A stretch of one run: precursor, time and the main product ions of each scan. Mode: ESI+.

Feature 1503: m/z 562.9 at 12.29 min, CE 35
mz = np.array([545.0, 524.9, 521.9, 517.2, 503.7, 478.0, 473.2, 416.2])
intensity = np.array([25, 60, 51, 22, 27, 100, 16, 62])

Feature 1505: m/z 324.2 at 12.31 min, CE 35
mz = np.array([268.1, 212.2])
intensity = np.array([100, 4])

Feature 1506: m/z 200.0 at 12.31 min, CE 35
mz = np.array([181.9, 158.9])
intensity = np.array([2, 100])

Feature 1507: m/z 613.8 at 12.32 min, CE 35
mz = np.array([613.6, 612.1, 595.9, 585.5, 577.5, 572.7, 572.1, 550.8, 426.2])
intensity = np.array([61, 62, 51, 29, 46, 51, 24, 100, 82])

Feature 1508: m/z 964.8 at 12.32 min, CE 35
mz = np.array([946.5, 923.4, 414.3])
intensity = np.array([54, 100, 31])

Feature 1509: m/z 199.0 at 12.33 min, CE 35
mz = np.array([181.2, 170.4, 157.9, 156.2, 152.9, 138.8, 138.1, 136.7, 134.9, 129.1, 128.0, 124.9, 122.1, 121.2, 113.7, 110.9, 107.0, 100.1, 98.1, 97.1, 95.1, 92.7, 85.9, 82.9, 81.8, 81.0, 72.0, 69.0])
intensity = np.array([60, 16, 100, 25, 19, 10, 18, 42, 23, 19, 21, 33, 9, 34, 31, 68, 32, 34, 20, 47, 42, 48, 42, 79, 10, 34, 24, 18])

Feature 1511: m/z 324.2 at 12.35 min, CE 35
mz = np.array([268.1, 212.1])
intensity = np.array([100, 3])

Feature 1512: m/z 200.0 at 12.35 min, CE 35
mz = np.array([182.1, 159.0, 158.3, 138.4])
intensity = np.array([4, 100, 6, 3])

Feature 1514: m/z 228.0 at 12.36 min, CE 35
mz = np.array([205.0, 187.0])
intensity = np.array([3, 100])

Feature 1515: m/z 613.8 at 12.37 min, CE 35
mz = np.array([605.5, 596.6, 576.0, 572.9, 551.6, 525.4, 461.2, 355.8, 301.1])
intensity = np.array([100, 53, 92, 14, 20, 27, 44, 38, 45])

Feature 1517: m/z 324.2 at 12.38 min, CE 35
mz = np.array([268.2, 212.0])
intensity = np.array([100, 2])

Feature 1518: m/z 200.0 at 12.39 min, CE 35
mz = np.array([181.7, 176.9, 158.9, 96.9])
intensity = np.array([2, 2, 100, 2])

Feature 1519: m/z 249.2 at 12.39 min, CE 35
mz = np.array([230.8, 209.1, 207.9, 203.1, 193.2, 175.1, 173.0, 172.4, 116.9, 114.8, 100.7, 99.1])
intensity = np.array([11, 5, 5, 6, 3, 6, 100, 16, 12, 34, 7, 2])

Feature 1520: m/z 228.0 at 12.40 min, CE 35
mz = np.array([186.9])
intensity = np.array([100])

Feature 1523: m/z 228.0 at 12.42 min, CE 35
mz = np.array([210.0, 204.6, 186.9])
intensity = np.array([4, 3, 100])

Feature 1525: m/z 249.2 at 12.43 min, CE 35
mz = np.array([231.0, 203.0, 193.0, 190.9, 174.9, 172.9, 158.9, 132.9, 116.9, 114.6, 101.0])
intensity = np.array([11, 5, 4, 4, 9, 100, 4, 3, 10, 25, 3])

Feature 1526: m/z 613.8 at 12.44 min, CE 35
mz = np.array([578.6, 575.5, 568.1, 555.6, 548.1, 533.3, 508.1])
intensity = np.array([71, 16, 100, 39, 24, 33, 34])

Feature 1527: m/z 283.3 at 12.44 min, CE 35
mz = np.array([265.2, 247.3, 241.9, 240.9, 237.7, 236.7, 231.6, 227.2, 213.2, 177.1, 171.2, 154.9, 150.9, 149.1, 143.2, 135.1, 127.2, 121.0, 108.9, 93.1, 91.7])
intensity = np.array([100, 17, 9, 20, 2, 3, 4, 5, 4, 10, 3, 3, 2, 6, 2, 8, 6, 3, 8, 3, 2])

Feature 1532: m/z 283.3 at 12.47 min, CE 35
mz = np.array([274.5, 268.1, 267.2, 265.3, 254.7, 247.8, 247.1, 241.9, 239.2, 225.1, 223.2, 219.3, 208.8, 205.3, 199.2, 171.0, 165.0, 152.8, 151.1, 149.2, 136.9, 135.1, 133.3, 132.7, 121.1, 109.1, 106.9, 94.9])
intensity = np.array([4, 4, 6, 100, 4, 15, 48, 18, 3, 3, 5, 4, 4, 7, 3, 7, 12, 3, 9, 10, 3, 3, 3, 4, 4, 6, 5, 3])

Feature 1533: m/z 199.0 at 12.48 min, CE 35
mz = np.array([181.0, 170.0, 163.2, 157.9, 156.1, 155.3, 140.1, 139.1, 138.2, 132.9, 128.0, 125.0, 122.2, 120.9, 116.2, 114.1, 111.0, 110.0, 108.9, 108.2, 107.1, 101.1, 97.0, 84.1, 82.7, 81.1, 68.8, 66.9])
intensity = np.array([61, 6, 12, 100, 12, 7, 5, 21, 13, 9, 12, 10, 7, 7, 7, 7, 27, 5, 6, 18, 8, 9, 14, 6, 13, 5, 4, 4])

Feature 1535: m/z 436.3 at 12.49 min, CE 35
mz = np.array([427.9, 424.9, 418.9, 418.2, 394.6, 393.1, 391.6, 390.9, 279.0, 260.5, 251.2, 227.2])
intensity = np.array([12, 3, 3, 19, 4, 3, 15, 100, 3, 5, 7, 6])

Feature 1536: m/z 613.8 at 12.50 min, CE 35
mz = np.array([614.2, 604.7, 595.4, 590.8, 578.8, 576.1, 463.1, 357.9, 200.6])
intensity = np.array([35, 51, 45, 100, 28, 35, 59, 35, 33])

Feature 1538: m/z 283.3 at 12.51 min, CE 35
mz = np.array([271.9, 265.9, 265.2, 263.0, 259.5, 254.7, 247.2, 242.0, 241.2, 237.0, 213.2, 211.0, 191.3, 177.1, 169.0, 165.0, 163.1, 149.1, 135.0, 123.0, 111.1, 109.0, 99.1, 95.0])
intensity = np.array([2, 2, 100, 3, 3, 4, 23, 28, 4, 5, 12, 4, 3, 13, 2, 3, 3, 7, 7, 4, 2, 3, 3, 4])

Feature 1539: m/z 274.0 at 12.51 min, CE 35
mz = np.array([256.9, 256.3, 255.2, 245.4, 233.1, 232.1, 168.0, 157.0, 123.3, 106.8])
intensity = np.array([43, 48, 25, 41, 100, 13, 10, 9, 8, 13])

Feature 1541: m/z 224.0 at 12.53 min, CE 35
mz = np.array([208.1, 206.9, 200.8, 182.8, 179.1, 177.8])
intensity = np.array([7, 46, 9, 100, 3, 6])

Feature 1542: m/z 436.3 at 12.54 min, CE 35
mz = np.array([419.2, 417.9, 415.7, 391.0, 390.1, 260.3])
intensity = np.array([4, 3, 2, 100, 4, 3])

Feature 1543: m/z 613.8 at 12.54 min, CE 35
mz = np.array([567.3, 556.0])
intensity = np.array([33, 100])

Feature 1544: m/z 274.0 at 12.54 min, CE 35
mz = np.array([237.8])
intensity = np.array([100])

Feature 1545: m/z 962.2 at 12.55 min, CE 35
mz = np.array([927.1, 918.5, 913.5, 265.0])
intensity = np.array([85, 20, 100, 64])

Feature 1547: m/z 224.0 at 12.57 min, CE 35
mz = np.array([208.2, 207.2, 195.8, 183.0, 180.2])
intensity = np.array([19, 47, 30, 100, 17])

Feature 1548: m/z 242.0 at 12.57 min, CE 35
mz = np.array([213.9, 210.0, 209.2, 200.8, 197.8, 196.1, 155.2, 148.9, 134.9])
intensity = np.array([3, 2, 2, 100, 6, 4, 3, 5, 5])

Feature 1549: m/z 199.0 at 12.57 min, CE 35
mz = np.array([181.5, 180.8, 175.9, 170.9, 163.0, 157.8, 155.9, 141.2, 139.6, 135.4, 128.3, 125.1, 121.1, 115.0, 112.2, 111.0, 108.1, 101.1, 100.0, 98.7, 97.0, 93.0, 86.0, 82.9, 81.0, 80.1, 71.9])
intensity = np.array([15, 6, 8, 21, 9, 100, 8, 9, 9, 14, 27, 18, 41, 29, 8, 18, 13, 33, 31, 8, 61, 24, 15, 13, 12, 10, 6])

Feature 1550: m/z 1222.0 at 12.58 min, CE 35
mz = np.array([1222.1, 1091.1, 1090.2, 1069.8, 990.1, 979.3, 978.2, 877.9, 866.4, 766.0, 575.2, 518.8])
intensity = np.array([62, 37, 100, 6, 37, 16, 5, 12, 4, 18, 20, 11])

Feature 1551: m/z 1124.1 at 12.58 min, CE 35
mz = np.array([1124.1, 1087.5, 991.6, 892.8, 764.8, 722.2, 486.9, 322.8])
intensity = np.array([44, 100, 15, 35, 36, 82, 41, 83])

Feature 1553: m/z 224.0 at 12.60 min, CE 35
mz = np.array([207.4, 196.1, 183.0, 178.2, 69.5])
intensity = np.array([32, 2, 100, 15, 11])

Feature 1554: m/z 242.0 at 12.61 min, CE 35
mz = np.array([227.5, 225.4, 224.2, 220.6, 219.1, 210.1, 200.9, 150.4, 112.9])
intensity = np.array([3, 7, 3, 3, 4, 4, 100, 4, 2])

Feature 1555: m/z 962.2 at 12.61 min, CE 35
mz = np.array([390.6, 308.5])
intensity = np.array([35, 100])

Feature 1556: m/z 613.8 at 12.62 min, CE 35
mz = np.array([614.1, 604.6, 596.2, 595.2, 586.9, 585.3, 578.9, 570.1, 566.8, 448.5, 393.0, 300.0, 269.1])
intensity = np.array([95, 100, 27, 23, 35, 28, 22, 49, 8, 45, 28, 19, 52])

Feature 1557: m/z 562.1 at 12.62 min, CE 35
mz = np.array([552.8, 547.1, 543.7, 535.0, 525.7, 515.6, 503.9, 372.9, 350.8])
intensity = np.array([100, 21, 64, 37, 25, 19, 27, 85, 28])

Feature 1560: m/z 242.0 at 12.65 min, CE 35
mz = np.array([225.1, 224.1, 213.8, 212.0, 210.0, 200.9, 196.0])
intensity = np.array([2, 4, 5, 2, 7, 100, 3])

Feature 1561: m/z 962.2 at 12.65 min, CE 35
mz = np.array([724.5, 455.9])
intensity = np.array([100, 63])

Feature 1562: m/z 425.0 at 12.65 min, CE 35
mz = np.array([410.2, 409.4, 406.6, 403.0, 398.0, 384.2, 382.0, 368.9, 352.6, 345.0, 340.9, 337.9, 322.2, 282.2])
intensity = np.array([30, 99, 55, 100, 32, 51, 39, 62, 16, 71, 21, 28, 46, 32])

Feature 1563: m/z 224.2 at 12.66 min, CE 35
mz = np.array([208.1, 207.1, 193.5, 182.9, 176.8, 76.9])
intensity = np.array([5, 43, 4, 100, 2, 2])

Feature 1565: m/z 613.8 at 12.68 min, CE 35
mz = np.array([604.6, 596.3, 591.2, 580.6, 577.6, 568.4, 566.7, 524.0, 521.6, 207.6])
intensity = np.array([83, 81, 100, 78, 63, 93, 31, 36, 18, 33])

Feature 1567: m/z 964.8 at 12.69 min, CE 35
mz = np.array([926.4, 910.2])
intensity = np.array([100, 61])

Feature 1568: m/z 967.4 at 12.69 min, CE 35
mz = np.array([948.9, 928.3, 543.0, 349.3, 300.9])
intensity = np.array([61, 100, 83, 53, 62])

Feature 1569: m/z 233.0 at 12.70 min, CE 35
mz = np.array([217.9, 209.8, 194.8, 191.8])
intensity = np.array([5, 6, 4, 100])

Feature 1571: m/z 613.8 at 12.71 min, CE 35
mz = np.array([597.0, 596.4, 594.7, 577.8])
intensity = np.array([29, 10, 8, 100])

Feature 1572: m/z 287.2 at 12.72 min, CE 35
mz = np.array([268.9, 266.5, 251.2, 248.9, 246.9, 245.8, 229.1, 228.0, 227.0, 225.0, 223.0, 217.2, 199.0, 163.2, 123.1])
intensity = np.array([64, 100, 7, 8, 7, 23, 21, 15, 39, 33, 16, 12, 9, 11, 10])

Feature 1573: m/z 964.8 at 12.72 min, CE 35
mz = np.array([950.8, 571.8, 368.8])
intensity = np.array([43, 100, 75])

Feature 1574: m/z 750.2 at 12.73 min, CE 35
mz = np.array([720.7, 713.6, 713.0, 707.7, 690.9, 668.0, 621.0, 431.3, 321.0])
intensity = np.array([100, 54, 78, 25, 46, 43, 58, 16, 18])

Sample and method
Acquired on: LTQ-FT (Thermo Fisher Scientific)
Run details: a blank or control run
Title: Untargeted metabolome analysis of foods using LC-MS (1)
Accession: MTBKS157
